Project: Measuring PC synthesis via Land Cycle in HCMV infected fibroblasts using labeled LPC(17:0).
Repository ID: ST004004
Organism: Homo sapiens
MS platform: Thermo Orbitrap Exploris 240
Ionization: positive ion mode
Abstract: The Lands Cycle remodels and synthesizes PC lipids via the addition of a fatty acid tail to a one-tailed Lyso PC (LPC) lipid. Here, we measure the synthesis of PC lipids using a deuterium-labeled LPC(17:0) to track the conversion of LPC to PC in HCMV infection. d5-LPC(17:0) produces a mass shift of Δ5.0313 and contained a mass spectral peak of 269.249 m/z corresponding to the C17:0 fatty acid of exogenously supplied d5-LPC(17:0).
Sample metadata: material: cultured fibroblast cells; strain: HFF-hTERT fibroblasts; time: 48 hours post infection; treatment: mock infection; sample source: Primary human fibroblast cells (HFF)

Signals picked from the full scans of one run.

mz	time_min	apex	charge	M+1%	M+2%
1216.0663	8.97	6.3e4	-	-	-
824.6984	8.97	5.9e4	-	-	-
601.5642	8.98	1.1e5	-	-	-
680.6556	8.98	8.9e4	-	-	-
785.6702	8.98	7.5e4	-	-	-
680.7031	8.99	4.1e5	1	57	14
603.5330	9.00	1.6e5	1	45	-
784.6663	9.01	1.5e5	-	-	-
682.6712	9.01	1.3e5	1	51	-
638.6566	9.01	6.2e4	-	-	-
878.6638	9.01	5.5e4	-	-	-
664.5878	9.02	6.3e5	1	41	-
748.6817	9.02	4.9e5	1	43	-
669.5430	9.02	3.8e5	1	50	-
878.6996	9.02	3.5e5	1	49	-
606.6187	9.02	2.4e5	1	43	-
853.6873	9.02	2.3e5	-	-	-
725.7487	9.02	1.4e5	1	48	-
666.6876	9.02	1.3e5	1	55	-
563.5400	9.02	1.3e5	1	31	-
868.7598	9.02	1.1e5	1	60	-
847.6819	9.02	8.2e4	-	-	-
751.5625	9.02	8.1e4	-	-	-
734.6660	9.02	7.1e4	-	-	-
766.5805	9.02	6.5e4	-	-	-
919.6966	9.02	5.9e4	-	-	-
817.6514	9.02	5.3e4	-	-	-
624.6290	9.03	6.7e5	1	34	10
786.6374	9.03	2.3e5	1	53	-
710.6658	9.03	1.6e5	1	52	-
668.6551	9.03	1.5e5	1	45	-
822.6744	9.03	1.4e5	-	-	-
646.6110	9.03	1.4e5	1	51	-
682.6347	9.03	1.3e5	-	-	-
768.6894	9.03	1.0e5	1	43	-
944.7103	9.03	8.5e4	1	64	-
661.5169	9.03	8.2e4	-	-	-
730.5387	9.03	5.4e4	-	-	-
674.6456	9.05	5.1e5	1	49	13
605.5505	9.05	4.0e5	1	47	-
656.6345	9.05	3.3e5	1	55	-
696.6276	9.05	2.6e5	1	47	-
339.2894	9.05	1.7e5	1	31	-
775.7682	9.05	1.6e5	1	60	-
782.7022	9.05	6.0e4	-	-	-
690.6381	9.05	5.7e4	-	-	-
623.5607	9.06	5.1e4	-	-	-
675.5537	9.07	6.6e5	1	46	12
808.6193	9.07	1.1e5	1	48	-
733.7553	9.07	8.5e4	1	57	-
691.5275	9.07	6.0e4	-	-	-
632.6345	9.08	4.7e5	1	51	10
740.6767	9.08	3.8e5	1	54	-
668.5827	9.08	7.9e4	-	-	-
752.6765	9.08	7.3e4	1	76	-
654.6165	9.08	7.1e4	-	-	-
690.6038	9.08	6.5e4	-	-	-
830.6010	9.08	5.5e4	-	-	-
896.7103	9.09	5.4e5	1	68	-
772.2741	9.09	4.7e5	-	-	-
773.2749	9.09	3.8e5	1	69	40
751.7654	9.09	3.5e5	1	53	12
509.4565	9.09	1.7e5	1	36	-
777.7628	9.09	1.1e5	1	51	-
792.6709	9.09	9.8e4	1	54	-
672.6269	9.10	4.0e5	1	49	-
763.7468	9.10	6.3e4	-	-	-
636.6291	9.11	7.5e5	1	47	11
658.6110	9.11	4.3e5	1	48	24
737.7498	9.11	3.2e5	1	66	16
862.7111	9.11	2.1e5	1	60	-
840.7292	9.11	2.0e5	-	-	-
708.6291	9.11	1.3e5	-	-	-
709.6324	9.11	9.4e4	-	-	-
723.7338	9.11	7.1e4	1	32	-
647.5588	9.11	5.3e4	-	-	-
618.6184	9.12	6.7e5	1	50	11
812.6526	9.12	2.2e5	1	55	16
898.7168	9.12	1.1e5	-	-	-
607.5663	9.12	9.1e4	1	49	-
823.6777	9.12	7.7e4	-	-	-
904.7147	9.12	5.3e4	-	-	-
651.5321	9.12	5.2e4	-	-	-
920.7104	9.13	2.8e5	1	67	-
834.6346	9.13	1.1e5	1	47	-
856.6162	9.14	5.7e4	1	62	-
662.6449	9.16	4.7e5	1	47	11
644.6341	9.16	3.3e5	1	54	13
763.7665	9.16	1.6e5	1	69	-
671.5609	9.16	1.4e5	1	38	-
631.5659	9.16	5.3e4	-	-	-
666.6033	9.17	2.2e5	1	47	-
750.6973	9.17	1.5e5	1	52	-
858.6936	9.17	1.1e5	1	55	-
678.6037	9.17	5.9e4	-	-	-
789.7626	9.17	5.9e4	-	-	-
843.7316	9.18	5.0e5	1	51	17
946.7252	9.18	8.5e4	1	60	-
865.7131	9.18	8.1e4	-	-	-
734.6451	9.18	6.4e4	-	-	-
628.5856	9.18	5.3e4	-	-	-
684.6308	9.19	5.2e5	1	50	13
649.5922	9.20	2.6e5	1	52	13
768.7239	9.20	1.5e5	1	44	-
689.5849	9.20	1.1e5	1	51	-
593.5506	9.20	8.4e4	1	43	-
712.6819	9.20	8.2e4	1	47	-
633.5432	9.20	7.0e4	1	44	-
631.6139	9.21	1.4e5	1	42	-
852.6458	9.23	2.3e5	1	60	-
884.7101	9.23	1.6e5	1	58	-
804.6845	9.23	1.5e5	-	-	-
676.6608	9.23	8.0e4	1	44	-
972.7412	9.23	6.3e4	-	-	-
223.0637	9.23	5.4e4	-	-	-
830.6639	9.24	6.0e5	1	52	15
1030.8055	9.24	6.6e4	1	63	-
874.6257	9.26	9.6e4	1	63	-
638.6439	9.28	8.5e4	-	-	-
856.6789	9.29	2.1e5	1	60	-
854.6996	9.29	1.5e5	1	66	-
878.6615	9.29	9.2e4	1	67	-
805.6876	9.30	6.9e4	-	-	-
664.6606	9.31	5.5e4	-	-	-
676.6407	9.33	3.3e5	1	56	12
614.6231	9.33	1.7e5	1	46	-
688.6005	9.33	1.7e5	1	58	-
846.6952	9.33	1.6e5	-	-	-
723.7338	9.33	1.0e5	-	-	-
881.7187	9.33	8.5e4	-	-	-
697.6272	9.33	7.4e4	-	-	-
735.7151	9.33	6.0e4	-	-	-
777.7611	9.34	7.3e5	1	49	15
737.7496	9.34	6.3e5	1	53	16
831.7030	9.34	2.1e5	1	37	-
709.7182	9.34	1.9e5	1	45	-
740.6148	9.34	1.8e5	1	44	-
694.6821	9.34	1.8e5	1	45	-
776.7655	9.34	1.7e5	-	-	-
795.7722	9.34	1.4e5	1	40	-
763.7474	9.34	1.2e5	1	61	-
1322.2636	9.34	1.1e5	1	104	50
716.6334	9.34	9.2e4	-	-	-
730.5846	9.34	8.2e4	1	31	-
694.6525	9.34	7.7e4	1	53	-
734.5970	9.34	7.6e4	-	-	-
710.6449	9.34	7.3e4	1	41	-
791.7775	9.34	6.9e4	-	-	-
1056.8207	9.34	6.0e4	-	-	-
802.5845	9.34	5.9e4	-	-	-
757.6043	9.34	5.5e4	-	-	-
1048.8150	9.34	5.2e4	-	-	-
780.5514	9.35	2.0e5	1	60	-
766.5357	9.35	7.1e4	-	-	-
679.4307	9.36	3.0e5	1	43	-
830.6996	9.37	3.3e5	-	-	-
880.7150	9.37	1.4e5	-	-	-
847.6982	9.37	1.1e5	-	-	-
702.6576	9.37	8.7e4	-	-	-
605.5483	9.37	8.2e4	-	-	-
724.6394	9.37	7.1e4	-	-	-
948.7413	9.37	6.5e4	-	-	-
777.7821	9.38	4.6e5	1	55	16
698.6424	9.38	4.5e5	1	59	16
481.4250	9.38	4.1e5	1	35	-
922.7256	9.38	1.6e5	-	-	-
803.7782	9.38	1.2e5	1	57	-
454.3972	9.38	1.1e5	-	-	-
857.7186	9.38	1.1e5	-	-	-
692.6186	9.38	8.3e4	1	55	-
506.4205	9.38	5.5e4	-	-	-
740.6763	9.39	7.6e5	1	53	14
712.6450	9.39	5.8e5	1	50	-
697.6085	9.39	1.4e5	-	-	-
763.7654	9.39	8.7e4	1	53	-
752.6763	9.39	5.8e4	-	-	-
691.5275	9.40	1.5e5	1	37	-
653.5715	9.40	8.5e4	-	-	-
743.5418	9.40	8.2e4	-	-	-
509.4563	9.41	3.5e5	1	35	-
856.7153	9.41	1.8e5	-	-	-
684.6501	9.42	6.6e5	1	47	11
715.5463	9.42	2.7e5	1	64	-
770.7042	9.42	2.1e5	1	46	-
669.6136	9.42	1.5e5	-	-	-
626.5803	9.42	1.0e5	-	-	-
691.5658	9.42	9.5e4	1	37	-
784.7202	9.42	8.3e4	1	55	-
1300.1228	9.42	7.5e4	1	89	-
656.6178	9.42	7.3e4	-	-	-
777.5164	9.42	6.7e4	-	-	-
663.5325	9.43	3.6e5	1	43	-
1272.1289	9.43	2.8e5	1	80	32
698.6656	9.43	1.8e5	1	68	-
625.5769	9.43	1.5e5	-	-	-
705.5174	9.43	1.0e5	-	-	-
783.5340	9.43	9.8e4	1	56	-
686.6108	9.43	9.0e4	-	-	-
724.6809	9.43	6.5e4	-	-	-
620.5612	9.43	6.3e4	-	-	-
